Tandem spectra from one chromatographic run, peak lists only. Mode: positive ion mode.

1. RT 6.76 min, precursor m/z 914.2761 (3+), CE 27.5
# Abundant (33-100%)
309.2793
# Less abundant (8-33%)
310.2849; 334.7017; 736.9893; 1096.4186; 1304.0028; 2028.0316
# Low abundance (0-8%)
188.7585

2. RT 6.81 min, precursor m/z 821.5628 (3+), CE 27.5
# Abundant (33-100%)
309.2793
# Less abundant (8-33%)
177.1130; 310.2855; 638.4909; 657.9030; 749.9046; 762.4838; 1167.9990
# Low abundance (0-8%)
184.0748; 204.6687; 219.8421; 250.5408; 322.7858; 518.0345

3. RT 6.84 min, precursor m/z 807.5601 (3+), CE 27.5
# Abundant (33-100%)
184.0739; 309.2798
# Less abundant (8-33%)
185.0771; 310.2837; 1743.8866; 1925.8807; 2323.1965
# Low abundance (0-8%)
177.1117; 186.0786; 265.9991; 280.0215; 311.2860; 408.9602; 743.6295

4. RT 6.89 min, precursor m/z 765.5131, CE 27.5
# Abundant (33-100%)
514.4617; 638.4537
# Less abundant (8-33%)
86.0968; 91.9517; 146.9822; 697.5246
# Low abundance (0-8%)
67.0910; 70.9388; 89.1254; 229.1919; 514.3873

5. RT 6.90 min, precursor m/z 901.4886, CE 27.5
# Abundant (33-100%)
91.9524; 514.4592; 638.4490; 697.5325
# Less abundant (8-33%)
89.0601; 145.8873; 146.9817; 150.9724; 402.8871; 718.4993

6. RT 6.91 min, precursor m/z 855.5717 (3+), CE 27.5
# Abundant (33-100%)
184.0736; 309.2789
# Less abundant (8-33%)
187.9441; 190.2697; 207.9999; 224.8671; 268.8442; 283.0153; 283.2628; 473.9562; 544.0199; 1794.6708; 1947.3448; 2378.5996

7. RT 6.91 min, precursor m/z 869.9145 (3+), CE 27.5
# Abundant (33-100%)
309.2792; 619.4691; 743.4567; 802.5424; 2153.6001
# Less abundant (8-33%)
205.0336; 348.1012; 498.3868; 618.4661; 729.4081; 1721.4529; 1983.9094

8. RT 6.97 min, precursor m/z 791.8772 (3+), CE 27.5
# Abundant (33-100%)
309.2796
# Less abundant (8-33%)
184.0737; 310.2835
# Low abundance (0-8%)
166.0648; 167.2572; 177.1131; 194.5023; 199.5214; 321.4965; 324.5861; 393.2303; 945.2787; 1426.0045

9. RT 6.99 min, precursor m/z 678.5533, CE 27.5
# Abundant (33-100%)
184.0741
# Low abundance (0-8%)
86.0966

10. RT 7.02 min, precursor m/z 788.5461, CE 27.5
# Abundant (33-100%)
148.0043
# Less abundant (8-33%)
91.9520; 184.0745; 502.2625
# Low abundance (0-8%)
96.1040; 104.0282; 138.0455; 233.0393; 395.2562; 480.8293; 742.9140

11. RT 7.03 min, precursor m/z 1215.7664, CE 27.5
# Abundant (33-100%)
1215.7753
# Less abundant (8-33%)
91.9517
# Low abundance (0-8%)
91.9465; 130.8855; 135.0864; 158.9029; 274.8617; 310.7970; 395.3013; 885.7488

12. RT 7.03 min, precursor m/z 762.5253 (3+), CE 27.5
# Abundant (33-100%)
309.2793
# Less abundant (8-33%)
184.0741; 310.2836; 481.2381
# Low abundance (0-8%)
160.4404; 175.0956; 419.6558; 456.3637

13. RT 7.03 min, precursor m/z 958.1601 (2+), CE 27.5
# Abundant (33-100%)
309.2783
# Less abundant (8-33%)
133.0862; 134.9051; 135.6473; 175.2859; 182.9178; 233.8476; 239.7357; 332.5398; 368.6472; 942.9007; 1407.5701

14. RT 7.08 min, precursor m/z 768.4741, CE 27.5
# Abundant (33-100%)
146.9822; 517.4241
# Less abundant (8-33%)
86.0966; 91.9541; 495.4409; 641.4150; 700.4922
# Low abundance (0-8%)
91.9482; 106.8707; 143.8594; 184.0748; 398.9367; 563.4543; 600.4814

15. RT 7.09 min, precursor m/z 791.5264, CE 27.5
# Abundant (33-100%)
540.4761; 664.4698
# Less abundant (8-33%)
86.0968; 91.9487; 146.9825; 723.5404
# Low abundance (0-8%)
60.0524; 80.8854; 89.0597; 179.9746; 181.2238; 215.1274; 309.2792; 547.3022

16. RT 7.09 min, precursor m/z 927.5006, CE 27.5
# Abundant (33-100%)
91.9539; 286.9901; 540.4736; 664.4668; 723.5385
# Less abundant (8-33%)
86.0967; 117.0443; 146.9820; 276.1551; 315.6820

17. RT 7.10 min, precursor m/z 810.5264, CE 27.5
# Abundant (33-100%)
91.9508; 184.0736; 810.5250
# Less abundant (8-33%)
58.0706; 146.9814; 207.0388; 267.0520; 383.2271; 437.3803; 452.2871; 589.6513

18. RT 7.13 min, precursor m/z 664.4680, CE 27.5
# Abundant (33-100%)
91.9520; 540.4758
# Less abundant (8-33%)
146.9821; 263.8734; 420.8085; 489.9919; 664.4620

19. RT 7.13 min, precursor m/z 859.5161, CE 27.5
# Abundant (33-100%)
540.4783; 664.4676
# Less abundant (8-33%)
86.0968; 91.9481; 91.9535; 136.8890; 145.9104; 146.9831; 177.2155; 191.9411; 791.0784

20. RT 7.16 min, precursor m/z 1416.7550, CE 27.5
# Abundant (33-100%)
1087.6941
# Less abundant (8-33%)
119.9017; 144.0647; 429.1238; 540.4778; 729.0407; 986.1549; 1107.6228

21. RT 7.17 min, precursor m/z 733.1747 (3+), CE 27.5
# Abundant (33-100%)
309.2795
# Less abundant (8-33%)
184.0732; 310.2831
# Low abundance (0-8%)
174.7547; 175.0947; 725.6826; 987.4167; 1417.8772; 2110.6794

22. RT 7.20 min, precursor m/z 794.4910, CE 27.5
# Abundant (33-100%)
146.9823; 543.4387; 667.4311
# Less abundant (8-33%)
86.0968; 91.9522; 184.0744; 270.9420; 521.4606; 653.9664; 726.5018
# Low abundance (0-8%)
58.0470; 100.0848; 322.9771

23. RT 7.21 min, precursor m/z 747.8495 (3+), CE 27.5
# Abundant (33-100%)
309.2798
# Less abundant (8-33%)
184.0733; 2204.0742
# Low abundance (0-8%)
165.2235; 177.1121; 193.9626; 277.1500; 310.2804; 407.2641; 484.0086; 1507.9241; 2169.4404

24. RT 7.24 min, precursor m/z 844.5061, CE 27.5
# Abundant (33-100%)
146.9822; 593.4557
# Less abundant (8-33%)
86.0967; 91.9530; 184.0734; 571.4692; 717.4502; 776.5202
# Low abundance (0-8%)
65.9390; 69.9931; 133.1670; 201.0535; 285.2429

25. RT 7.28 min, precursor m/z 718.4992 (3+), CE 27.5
# Abundant (33-100%)
309.2794
# Less abundant (8-33%)
310.2828; 594.4585
# Low abundance (0-8%)
150.4251; 156.7444; 177.1117; 285.7056; 1077.6162; 1301.6440; 1520.9391

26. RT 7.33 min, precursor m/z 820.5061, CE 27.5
# Abundant (33-100%)
86.0972; 91.9532; 146.9823; 184.0745; 569.4565
# Less abundant (8-33%)
361.1595; 427.1579; 521.3990; 551.2917; 637.4857

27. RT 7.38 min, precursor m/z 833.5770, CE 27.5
# Abundant (33-100%)
184.0739
# Less abundant (8-33%)
185.0775; 186.0783
# Low abundance (0-8%)
86.0965; 91.9529; 187.0827

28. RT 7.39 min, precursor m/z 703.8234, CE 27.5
# Abundant (33-100%)
184.0739
# Less abundant (8-33%)
185.0775; 186.0786; 309.2793
# Low abundance (0-8%)
86.0967; 89.0596; 91.9539; 133.0867; 158.1880; 162.9189; 588.9451

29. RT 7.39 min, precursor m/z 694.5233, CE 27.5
# Abundant (33-100%)
91.9508; 694.5299
# Less abundant (8-33%)
212.9465; 646.3717

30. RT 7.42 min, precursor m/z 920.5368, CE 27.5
# Abundant (33-100%)
146.9823; 669.4878
# Less abundant (8-33%)
86.0967; 793.4801; 852.5536
# Low abundance (0-8%)
71.0732; 91.9520; 93.0703; 361.2720; 647.5003

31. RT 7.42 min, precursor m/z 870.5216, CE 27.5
# Abundant (33-100%)
146.9822; 619.4717
# Less abundant (8-33%)
86.0967; 597.4918; 743.4650; 802.5408
# Low abundance (0-8%)
81.0702; 89.0601; 91.9520; 309.2791; 311.2593; 489.2400; 612.3191

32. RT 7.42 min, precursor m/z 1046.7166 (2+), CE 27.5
# Abundant (33-100%)
309.2796
# Less abundant (8-33%)
310.2848; 1215.3116
# Low abundance (0-8%)
154.6655; 160.5923; 160.6060

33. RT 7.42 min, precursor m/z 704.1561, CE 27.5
# Abundant (33-100%)
184.0740
# Low abundance (0-8%)
86.0967; 309.2790

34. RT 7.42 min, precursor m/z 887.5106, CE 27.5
# Abundant (33-100%)
91.9521; 146.9825; 619.4732
# Less abundant (8-33%)
86.0967; 91.9471; 94.1226; 94.9067; 125.1549; 192.8550; 216.2192; 265.2033; 743.4552

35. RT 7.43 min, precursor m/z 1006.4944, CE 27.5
# Abundant (33-100%)
91.9531; 146.9821; 619.4723; 743.4600
# Less abundant (8-33%)
86.0966; 253.0313; 369.1664; 436.9278; 590.0186; 802.5320; 883.9267

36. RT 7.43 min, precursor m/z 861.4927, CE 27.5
# Abundant (33-100%)
91.9521
# Less abundant (8-33%)
146.9827; 258.2931; 366.6530; 574.0628; 620.4714; 856.8215

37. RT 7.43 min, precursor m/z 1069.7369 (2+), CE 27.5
# Abundant (33-100%)
309.2781
# Less abundant (8-33%)
192.6499; 201.2726; 254.1092; 265.9225; 310.2813; 369.9177; 626.7986

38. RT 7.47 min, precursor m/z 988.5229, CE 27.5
# Abundant (33-100%)
91.9535; 669.4850; 793.4740
# Less abundant (8-33%)
86.0967; 91.9475; 146.9824; 154.0374; 177.1529; 217.0624; 222.0229; 430.7331

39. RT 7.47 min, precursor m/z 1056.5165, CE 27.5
# Abundant (33-100%)
91.9529; 146.9826; 669.4841; 793.4844
# Less abundant (8-33%)
283.7844; 409.0544

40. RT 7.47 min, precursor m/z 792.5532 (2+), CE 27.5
# Abundant (33-100%)
184.0740
# Less abundant (8-33%)
665.4724; 1495.3981
# Low abundance (0-8%)
109.6915; 260.4831; 283.1182; 326.7227; 475.7584; 1078.6317; 1112.7317; 1151.2322; 1206.2462; 1218.2589

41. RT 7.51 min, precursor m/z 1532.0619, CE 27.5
# Abundant (33-100%)
146.9820; 363.1313; 569.4509; 619.4719; 693.4468; 743.4680; 752.5189; 1488.7274
# Less abundant (8-33%)
118.4662; 166.3302; 963.2552

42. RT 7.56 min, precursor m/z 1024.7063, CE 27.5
# Abundant (33-100%)
89.0601; 91.9501; 309.2792
# Less abundant (8-33%)
133.0865; 146.9826; 392.3057; 435.0032; 569.4540; 601.4806; 631.0505; 752.5175

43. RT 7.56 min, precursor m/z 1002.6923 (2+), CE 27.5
# Abundant (33-100%)
309.2791
# Less abundant (8-33%)
310.2843
# Low abundance (0-8%)
140.5905; 145.7019; 192.9204; 228.4037; 253.2502; 265.1872; 281.3761; 376.0331; 456.5453; 856.8369; 1088.6130; 1915.9080

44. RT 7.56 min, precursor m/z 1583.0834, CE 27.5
# Abundant (33-100%)
146.9819; 155.1709; 268.8378; 301.8925; 381.5493; 391.1486; 564.4526; 857.7521

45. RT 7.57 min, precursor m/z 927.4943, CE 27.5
# Abundant (33-100%)
91.9529; 286.9908
# Less abundant (8-33%)
90.8758; 182.9378; 904.9095; 927.4908

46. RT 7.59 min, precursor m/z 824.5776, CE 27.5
# Abundant (33-100%)
184.0740
# Less abundant (8-33%)
86.0967; 91.9492; 641.5137
# Low abundance (0-8%)
127.8731; 159.1167; 163.0582; 171.7951; 214.1427; 244.0810; 282.2021; 530.9172; 614.6651; 794.1974

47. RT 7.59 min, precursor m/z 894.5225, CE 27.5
# Abundant (33-100%)
91.9507; 146.9823; 643.4713
# Less abundant (8-33%)
86.0968; 123.0679; 171.0926; 496.0096; 750.5197; 767.4615; 826.5246

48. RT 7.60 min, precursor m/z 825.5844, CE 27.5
# Abundant (33-100%)
91.9516; 184.0740; 642.5195
# Less abundant (8-33%)
86.0965; 190.0246; 299.9987; 388.3609; 456.3980; 492.1130; 585.5114; 646.5022; 766.5082

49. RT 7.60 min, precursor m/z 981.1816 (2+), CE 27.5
# Abundant (33-100%)
309.2790
# Less abundant (8-33%)
310.2824
# Low abundance (0-8%)
157.7623; 171.1215; 175.0970; 187.9680; 219.6860; 240.8640; 265.8075; 309.3097; 389.1852; 393.7041; 610.3353; 872.7435

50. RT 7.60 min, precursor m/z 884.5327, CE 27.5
# Abundant (33-100%)
86.0966; 97.0265; 153.1367; 153.8168; 195.1260; 307.7977; 450.8623; 619.4693

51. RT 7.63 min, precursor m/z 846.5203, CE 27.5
# Abundant (33-100%)
86.0967; 146.9822; 595.4721; 719.4645
# Less abundant (8-33%)
573.4891; 778.5375
# Low abundance (0-8%)
67.0546; 81.0701; 91.9499; 91.9554; 188.0099; 439.2223; 465.2386; 663.4907

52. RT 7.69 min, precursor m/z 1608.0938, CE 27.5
# Abundant (33-100%)
146.9814; 595.4659; 619.4719; 645.4898; 769.4846; 1047.4753
# Less abundant (8-33%)
122.1634; 146.9915; 149.7532; 155.9896; 179.7292; 568.8534; 771.7336; 828.5603

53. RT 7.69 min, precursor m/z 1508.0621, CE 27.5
# Abundant (33-100%)
146.9823; 161.2382; 232.5371; 265.1752; 310.6508; 477.4291; 569.4485; 595.4661; 645.4807; 778.5296; 779.0013; 779.8719; 813.7139; 904.3392

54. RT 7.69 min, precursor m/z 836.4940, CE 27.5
# Abundant (33-100%)
146.9820; 184.0748; 595.4703; 778.5368
# Less abundant (8-33%)
86.0968; 91.9483; 91.9538; 173.9208; 174.0512; 653.5155; 713.6024; 719.4689

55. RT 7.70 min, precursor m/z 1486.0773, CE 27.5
# Abundant (33-100%)
184.0737
# Less abundant (8-33%)
115.1366; 135.8482; 146.9819; 180.8711; 200.8484; 295.8279; 483.5739; 645.4905; 779.0219; 952.3952

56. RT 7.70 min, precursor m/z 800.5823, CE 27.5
# Abundant (33-100%)
184.0738
# Less abundant (8-33%)
91.9485
# Low abundance (0-8%)
67.0394; 91.9546; 104.1072; 110.8537; 145.9182; 255.7936; 262.1013; 702.8909

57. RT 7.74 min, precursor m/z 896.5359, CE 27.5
# Abundant (33-100%)
146.9822; 645.4873
# Less abundant (8-33%)
86.0967; 769.4796; 828.5543
# Low abundance (0-8%)
337.2741; 489.2401; 623.5065

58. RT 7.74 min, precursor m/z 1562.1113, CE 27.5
# Abundant (33-100%)
184.0739
# Less abundant (8-33%)
645.4869
# Low abundance (0-8%)
124.9997; 146.9815; 198.0893; 756.5572; 769.4805; 828.5620

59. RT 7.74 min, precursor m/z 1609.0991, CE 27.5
# Abundant (33-100%)
146.9818; 619.4755; 645.4872
# Less abundant (8-33%)
119.5304; 184.6775; 320.5791; 341.4536; 595.4787; 597.6798; 620.4772; 646.4929; 769.4797; 828.5551
# Low abundance (0-8%)
120.4161

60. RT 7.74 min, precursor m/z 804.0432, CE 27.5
# Abundant (33-100%)
184.0739
# Less abundant (8-33%)
86.0967; 146.9821; 620.4773
# Low abundance (0-8%)
91.9528

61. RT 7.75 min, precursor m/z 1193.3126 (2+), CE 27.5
# Abundant (33-100%)
595.4795; 645.4918; 676.8806; 719.4727; 769.4766; 828.5469; 857.3605; 885.0515; 1302.2710; 1768.7856
# Less abundant (8-33%)
225.6413; 233.5032; 266.2804

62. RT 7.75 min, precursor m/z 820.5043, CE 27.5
# Abundant (33-100%)
184.0739
# Less abundant (8-33%)
86.0967; 91.9519; 146.9822; 185.0777; 569.4542; 752.5172
# Low abundance (0-8%)
155.0095; 186.0779; 211.1379; 214.9216; 222.0147; 547.4717; 674.6835

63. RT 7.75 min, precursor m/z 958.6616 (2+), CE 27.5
# Abundant (33-100%)
309.2798
# Less abundant (8-33%)
133.0860; 645.4862; 672.6135
# Low abundance (0-8%)
132.7775; 136.1483; 136.3949; 143.4399; 147.0206; 173.6049; 420.0308

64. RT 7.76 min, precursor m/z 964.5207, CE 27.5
# Abundant (33-100%)
146.9821; 645.4866
# Less abundant (8-33%)
86.0967; 91.9532; 769.4844; 828.5467
# Low abundance (0-8%)
147.0527; 156.9500; 185.8756; 440.4414; 669.8792; 689.9498

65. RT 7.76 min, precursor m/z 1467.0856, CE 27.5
# Abundant (33-100%)
146.9819; 150.0293; 312.9789; 528.4768; 594.0154; 645.4798; 652.4657; 773.0998; 834.8956

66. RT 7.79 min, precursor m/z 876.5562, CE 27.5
# Abundant (33-100%)
91.9498
# Less abundant (8-33%)
63.1588; 240.9172; 274.9312

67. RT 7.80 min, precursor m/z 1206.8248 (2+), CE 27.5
# Abundant (33-100%)
595.4731; 645.4874; 769.4799; 828.5533
# Less abundant (8-33%)
573.4896; 596.4716; 646.4940; 719.4647; 770.4896; 778.5363; 829.5645; 2134.5046
# Low abundance (0-8%)
347.0482; 756.5475

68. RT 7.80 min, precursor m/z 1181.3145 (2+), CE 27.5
# Abundant (33-100%)
595.4714; 645.4910; 769.4771; 778.5361
# Less abundant (8-33%)
243.3700; 359.8097; 383.8098; 456.3812; 646.4995; 719.4655; 785.5406; 828.5612; 1092.2864; 1744.4490

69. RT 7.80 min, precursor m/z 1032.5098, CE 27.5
# Abundant (33-100%)
91.9509; 146.9823; 645.4879; 769.4785
# Less abundant (8-33%)
86.0967; 133.0868; 165.0666; 235.8016; 353.0952; 744.5159; 828.5449; 966.5759

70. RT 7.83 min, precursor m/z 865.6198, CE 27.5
# Abundant (33-100%)
91.9517; 184.0745
# Less abundant (8-33%)
88.9642; 99.0174; 115.8536; 121.0316; 164.0731; 181.9366; 351.0157; 773.7708

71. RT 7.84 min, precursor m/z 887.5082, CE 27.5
# Abundant (33-100%)
91.9534; 146.9822; 619.4673; 646.4882; 765.9160
# Less abundant (8-33%)
63.8992; 85.8873; 309.2797

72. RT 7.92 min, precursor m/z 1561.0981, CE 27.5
# Abundant (33-100%)
146.9821; 595.4721; 621.4874; 622.4916; 745.4820
# Less abundant (8-33%)
184.0740; 596.4768; 600.5159; 719.4664; 746.4865; 778.5369; 779.5470; 804.5544; 1552.1313

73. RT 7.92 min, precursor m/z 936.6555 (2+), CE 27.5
# Abundant (33-100%)
309.2797
# Less abundant (8-33%)
133.0864; 864.7359; 1333.7217; 1421.8679; 1804.9139; 1866.4771
# Low abundance (0-8%)
142.6381; 156.6012; 212.2234; 217.5818; 343.7744

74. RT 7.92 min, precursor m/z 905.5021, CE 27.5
# Abundant (33-100%)
91.9483; 91.9548; 286.9908
# Less abundant (8-33%)
89.0604; 142.9405; 194.2188; 287.9952; 288.9985; 565.9595; 718.0280; 758.2477; 791.5269; 905.5073

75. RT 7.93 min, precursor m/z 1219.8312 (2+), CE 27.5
# Abundant (33-100%)
223.0567; 284.9324; 375.7234; 621.4915; 626.7820; 645.4891; 659.8146; 745.4823; 828.5428; 1259.7444; 1452.2810; 2160.1257
# Less abundant (8-33%)
173.4800

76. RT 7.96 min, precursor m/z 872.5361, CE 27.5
# Abundant (33-100%)
146.9822; 621.4871; 745.4805
# Less abundant (8-33%)
86.0967; 91.9526; 599.5057; 804.5548
# Low abundance (0-8%)
69.0539; 81.0702; 95.0860; 184.0741; 188.0093; 465.2404; 502.3272

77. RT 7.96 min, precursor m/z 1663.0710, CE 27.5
# Abundant (33-100%)
146.9822; 184.0737; 621.4886; 622.4924; 745.4861
# Less abundant (8-33%)
320.9795; 397.7946; 599.5005; 746.4858; 804.5547; 805.5605; 947.5404; 954.4035; 1627.4105

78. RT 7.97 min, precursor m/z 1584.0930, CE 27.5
# Abundant (33-100%)
146.9819; 619.4717; 621.4875; 743.4656
# Less abundant (8-33%)
317.3883; 333.1383; 419.4758; 472.2149; 502.1116; 595.4716; 645.4888; 745.4800; 802.5311; 804.5696

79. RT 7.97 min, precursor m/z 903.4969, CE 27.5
# Abundant (33-100%)
286.9912
# Less abundant (8-33%)
91.9506; 903.4941
# Low abundance (0-8%)
103.9775; 261.0178; 305.0026; 307.3025; 346.9344; 468.0491; 531.0194; 747.2725

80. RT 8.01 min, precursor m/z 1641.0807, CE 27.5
# Abundant (33-100%)
184.0739
# Less abundant (8-33%)
621.4881
# Low abundance (0-8%)
146.9818; 401.6273; 460.9453; 508.5721; 508.6584; 595.4725; 622.4915; 745.4778; 746.4820; 839.7568; 1089.8325; 1091.4360

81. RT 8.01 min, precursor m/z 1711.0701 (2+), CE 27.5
# Abundant (33-100%)
621.4904; 745.4819; 804.5512
# Less abundant (8-33%)
366.9438; 444.2771; 506.7499; 579.2255; 599.5052; 604.4179; 929.4881; 976.2969; 1566.6361; 1668.1101

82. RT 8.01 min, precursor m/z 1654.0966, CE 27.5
# Abundant (33-100%)
146.9814; 621.4866; 745.4797; 804.5566
# Less abundant (8-33%)
145.4184; 184.0738; 189.0848; 222.4318; 236.7485; 255.6096; 599.5050; 654.2726; 800.4562
# Low abundance (0-8%)
152.2228

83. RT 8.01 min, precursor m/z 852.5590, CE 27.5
# Abundant (33-100%)
61.9548; 80.9906; 86.0968; 91.9484; 91.9543; 146.9819; 184.0740; 669.4808

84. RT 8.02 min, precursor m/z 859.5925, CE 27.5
# Abundant (33-100%)
184.0739
# Less abundant (8-33%)
91.9486; 91.9549; 185.0776; 186.0783; 283.0202
# Low abundance (0-8%)
86.0971; 104.1076; 313.2758; 493.0714; 599.5173; 639.4786; 712.1210; 856.0292

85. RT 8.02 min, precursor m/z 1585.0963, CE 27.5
# Abundant (33-100%)
146.9817; 619.4757; 620.4742; 621.4873; 622.4880
# Less abundant (8-33%)
184.0738; 200.4159; 247.7273; 529.2311; 744.4560; 882.3566; 1433.1641

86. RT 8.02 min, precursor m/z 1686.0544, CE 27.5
# Abundant (33-100%)
146.9818; 621.4901; 622.4916; 745.4847
# Less abundant (8-33%)
160.2978; 175.1827; 203.5219; 617.5288; 779.7471; 788.3076; 1480.9540; 1493.0312

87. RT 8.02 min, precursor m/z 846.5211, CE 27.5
# Abundant (33-100%)
86.0968; 91.9531; 146.9823; 595.4722; 719.4649
# Less abundant (8-33%)
100.9419; 110.0655; 166.8939; 184.0739; 573.4861; 778.5355; 779.1036

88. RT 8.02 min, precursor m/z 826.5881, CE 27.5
# Abundant (33-100%)
184.0739
# Less abundant (8-33%)
86.0966; 91.9537
# Low abundance (0-8%)
85.9371; 146.9823; 362.1805; 540.8635; 643.4662; 710.7689

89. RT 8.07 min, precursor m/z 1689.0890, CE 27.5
# Abundant (33-100%)
146.9820; 621.4908; 745.4814; 804.5548
# Less abundant (8-33%)
147.4916; 171.2941; 175.0443; 184.0748; 264.0663; 322.8080; 599.5072; 695.6707; 888.7811

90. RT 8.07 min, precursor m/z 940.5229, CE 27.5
# Abundant (33-100%)
86.0967; 91.9530; 146.9823; 621.4894; 745.4810
# Less abundant (8-33%)
82.0684; 545.0394; 599.5027; 651.5489; 804.5451

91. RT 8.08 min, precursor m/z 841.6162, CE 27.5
# Abundant (33-100%)
91.9491; 184.0745
# Less abundant (8-33%)
71.0185; 91.9552; 231.8022; 368.8625; 412.9433; 653.6847; 658.4944; 692.6063; 730.1890

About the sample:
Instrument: Thermo Q Exactive Orbitrap
This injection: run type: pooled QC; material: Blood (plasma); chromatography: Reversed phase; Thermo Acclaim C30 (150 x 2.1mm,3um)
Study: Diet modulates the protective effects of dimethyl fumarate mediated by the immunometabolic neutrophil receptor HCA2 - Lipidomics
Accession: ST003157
